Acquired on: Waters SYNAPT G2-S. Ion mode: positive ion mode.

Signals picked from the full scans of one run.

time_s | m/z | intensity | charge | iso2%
37 | 144.993 | 2.4e3 | - | -
42 | 160.098 | 4.1e4 | - | -
42 | 170.093 | 2.0e4 | - | -
42 | 171.150 | 6.0e3 | - | -
42 | 241.130 | 3.4e3 | - | -
46 | 144.103 | 5.4e6 | 1 | -
46 | 166.085 | 4.9e4 | - | -
46 | 138.056 | 4.7e4 | - | -
46 | 182.058 | 4.0e4 | - | -
46 | 114.067 | 2.5e4 | 1 | -
46 | 141.067 | 1.7e4 | - | -
46 | 212.103 | 7.0e3 | - | -
46 | 180.895 | 6.4e3 | - | -
46 | 164.921 | 3.2e3 | - | -
46 | 349.111 | 3.0e3 | - | -
51 | 153.066 | 3.2e4 | - | -
51 | 142.087 | 2.5e4 | - | -
51 | 217.155 | 1.8e4 | - | -
51 | 100.076 | 1.4e4 | - | -
51 | 130.051 | 8.5e3 | - | -
51 | 116.071 | 8.0e3 | - | -
51 | 154.050 | 5.6e3 | - | -
51 | 128.071 | 5.2e3 | - | -
51 | 112.051 | 5.0e3 | - | -
51 | 173.093 | 5.0e3 | - | -
51 | 156.077 | 4.1e3 | - | -
51 | 118.087 | 4.1e3 | - | -
51 | 123.056 | 3.8e3 | - | -
51 | 169.061 | 3.6e3 | - | -
51 | 125.072 | 3.6e3 | - | -
51 | 101.061 | 3.3e3 | - | -
54 | 144.066 | 3.4e4 | - | -
54 | 151.062 | 1.6e4 | - | -
54 | 142.939 | 2.8e3 | - | -
59 | 215.017 | 1.7e5 | 1 | 1
59 | 236.999 | 1.6e4 | 1 | -
59 | 252.973 | 3.6e3 | - | -
59 | 132.988 | 3.1e3 | - | -
59 | 275.110 | 2.8e3 | - | -
62 | 393.982 | 2.1e4 | - | -
62 | 423.008 | 1.2e4 | - | -
62 | 218.139 | 9.6e3 | - | -
62 | 201.956 | 8.3e3 | - | -
62 | 153.041 | 7.5e3 | - | -
62 | 313.062 | 3.0e3 | - | -
62 | 404.997 | 2.7e3 | - | -
66 | 262.129 | 1.3e4 | - | -
66 | 146.082 | 1.3e4 | - | -
66 | 202.119 | 1.3e4 | - | -
66 | 203.082 | 1.2e4 | - | -
66 | 221.092 | 6.7e3 | - | -
66 | 175.087 | 5.5e3 | - | -
66 | 230.187 | 4.5e3 | - | -
66 | 130.066 | 3.4e3 | - | -
66 | 152.032 | 3.0e3 | - | -
66 | 364.064 | 2.5e3 | - | -
71 | 344.059 | 2.9e4 | 1 | -
71 | 136.076 | 1.6e4 | - | -
71 | 160.108 | 1.3e4 | - | -
71 | 165.055 | 1.0e4 | - | -
71 | 123.045 | 9.7e3 | - | -
71 | 119.050 | 8.3e3 | - | -
71 | 147.045 | 5.6e3 | - | -
71 | 407.116 | 4.3e3 | - | -
71 | 215.139 | 4.2e3 | - | -
71 | 383.095 | 4.0e3 | - | -
71 | 258.061 | 3.7e3 | - | -
71 | 122.097 | 3.5e3 | - | -
71 | 360.033 | 3.3e3 | - | -
71 | 212.054 | 3.1e3 | - | -
74 | 231.084 | 2.2e4 | 1 | -
74 | 262.038 | 1.1e4 | - | -
74 | 216.033 | 1.1e4 | 1 | -
74 | 284.020 | 7.3e3 | - | -
74 | 199.022 | 4.1e3 | - | -
74 | 171.089 | 4.0e3 | - | -
74 | 245.063 | 3.9e3 | - | -
74 | 204.064 | 3.7e3 | - | -
74 | 303.069 | 3.5e3 | - | -
74 | 261.145 | 3.3e3 | - | -
74 | 306.002 | 3.1e3 | - | -
79 | 185.067 | 1.2e4 | - | -
79 | 290.135 | 6.6e3 | - | -
79 | 312.117 | 5.1e3 | - | -
79 | 227.077 | 3.5e3 | - | -
79 | 121.065 | 3.5e3 | - | -
79 | 136.062 | 2.9e3 | - | -
79 | 268.104 | 2.7e3 | - | -
79 | 272.125 | 2.4e3 | - | -
82 | 170.093 | 1.8e4 | - | -
82 | 211.072 | 1.2e4 | 1 | -
82 | 100.076 | 3.5e3 | - | -
82 | 245.161 | 3.1e3 | - | -
87 | 326.087 | 5.3e4 | 1 | -
87 | 114.067 | 1.6e4 | - | -
87 | 150.055 | 1.1e4 | - | -
87 | 136.040 | 9.2e3 | - | -
87 | 348.069 | 8.6e3 | - | -
87 | 330.060 | 6.8e3 | - | -
87 | 139.003 | 6.1e3 | - | -
87 | 110.061 | 4.6e3 | - | -
87 | 261.097 | 3.9e3 | - | -
87 | 154.050 | 3.3e3 | - | -
87 | 137.060 | 3.2e3 | - | -
87 | 185.043 | 2.5e3 | - | -
90 | 153.066 | 9.1e4 | 1 | -
90 | 174.124 | 3.1e4 | 1 | -
90 | 173.079 | 1.1e4 | - | -
94 | 182.068 | 2.3e4 | 1 | -
94 | 276.144 | 1.9e4 | 1 | -
94 | 168.062 | 1.1e4 | - | -
94 | 144.066 | 1.0e4 | - | -
94 | 340.102 | 7.7e3 | - | -
94 | 239.100 | 7.5e3 | 1 | -
94 | 166.050 | 6.8e3 | - | -
98 | 218.139 | 1.7e4 | - | -
98 | 343.064 | 1.6e4 | - | -
98 | 203.082 | 1.5e4 | - | -
98 | 257.113 | 1.5e4 | - | -
98 | 407.116 | 1.3e4 | 1 | -
98 | 157.077 | 4.1e3 | - | -
98 | 232.064 | 3.0e3 | - | -
98 | 149.023 | 2.9e3 | - | -
98 | 159.066 | 2.6e3 | - | -
102 | 247.129 | 2.1e4 | - | -
102 | 260.149 | 1.6e4 | 1 | -
102 | 118.087 | 8.8e3 | - | -
102 | 230.103 | 5.2e3 | - | -
102 | 127.040 | 4.7e3 | - | -
102 | 325.053 | 3.2e3 | - | -
102 | 152.033 | 3.0e3 | - | -
107 | 167.057 | 1.6e5 | - | -
107 | 262.165 | 1.5e5 | - | -
107 | 223.106 | 2.1e4 | - | -
107 | 171.088 | 5.9e3 | - | -
107 | 244.155 | 4.9e3 | - | -
107 | 180.102 | 4.7e3 | - | -
107 | 150.092 | 4.3e3 | - | -
107 | 148.040 | 3.1e3 | - | -
107 | 201.074 | 3.0e3 | - | -
107 | 283.139 | 2.8e3 | - | -
110 | 367.150 | 1.2e5 | - | -
110 | 154.050 | 2.9e4 | - | -
110 | 199.108 | 1.5e4 | - | -
110 | 136.062 | 1.5e4 | - | -
110 | 580.220 | 1.4e4 | - | -
110 | 247.108 | 1.2e4 | - | -
110 | 150.056 | 1.2e4 | - | -
110 | 110.036 | 1.2e4 | - | -
110 | 165.066 | 1.1e4 | - | -
110 | 204.087 | 8.9e3 | - | -
110 | 195.112 | 8.5e3 | - | -
110 | 137.046 | 6.5e3 | - | -
110 | 379.085 | 6.3e3 | - | -
110 | 132.066 | 6.3e3 | - | -
110 | 269.161 | 5.7e3 | - | -
110 | 412.180 | 5.3e3 | - | -
110 | 366.178 | 4.8e3 | - | -
110 | 230.081 | 4.2e3 | - | -
110 | 169.098 | 4.0e3 | - | -
110 | 173.057 | 3.5e3 | - | -
110 | 211.108 | 3.2e3 | - | -
110 | 222.075 | 2.6e3 | - | -
110 | 125.024 | 2.5e3 | - | -
115 | 290.160 | 1.4e5 | - | -
115 | 231.085 | 4.2e4 | - | -
115 | 217.105 | 2.2e4 | - | -
115 | 227.103 | 1.8e4 | - | -
115 | 221.093 | 1.5e4 | - | -
115 | 184.097 | 1.1e4 | - | -
115 | 175.087 | 1.1e4 | - | -
115 | 170.081 | 1.1e4 | - | -
115 | 256.118 | 8.0e3 | - | -
115 | 116.071 | 7.9e3 | - | -
115 | 381.079 | 7.7e3 | - | -
115 | 196.097 | 5.4e3 | - | -
115 | 311.073 | 4.9e3 | - | -
115 | 213.075 | 4.2e3 | - | -
115 | 297.144 | 3.8e3 | - | -
115 | 171.064 | 3.7e3 | - | -
115 | 224.092 | 3.0e3 | - | -
115 | 226.070 | 3.0e3 | - | -
115 | 178.087 | 3.0e3 | - | -
115 | 204.066 | 2.9e3 | - | -
115 | 160.076 | 2.9e3 | - | -
115 | 110.072 | 2.5e3 | - | -
119 | 207.111 | 2.6e5 | - | -
119 | 126.092 | 7.7e4 | - | -
119 | 121.029 | 6.6e4 | - | -
119 | 148.113 | 5.1e4 | - | -
119 | 129.055 | 2.8e4 | - | -
119 | 223.096 | 1.3e4 | - | -
119 | 240.124 | 1.0e4 | - | -
119 | 401.141 | 8.7e3 | - | -
119 | 255.085 | 5.9e3 | - | -
119 | 192.102 | 5.6e3 | - | -
119 | 194.118 | 5.2e3 | - | -
119 | 213.124 | 4.1e3 | - | -
119 | 107.050 | 3.4e3 | - | -
119 | 299.110 | 3.2e3 | - | -
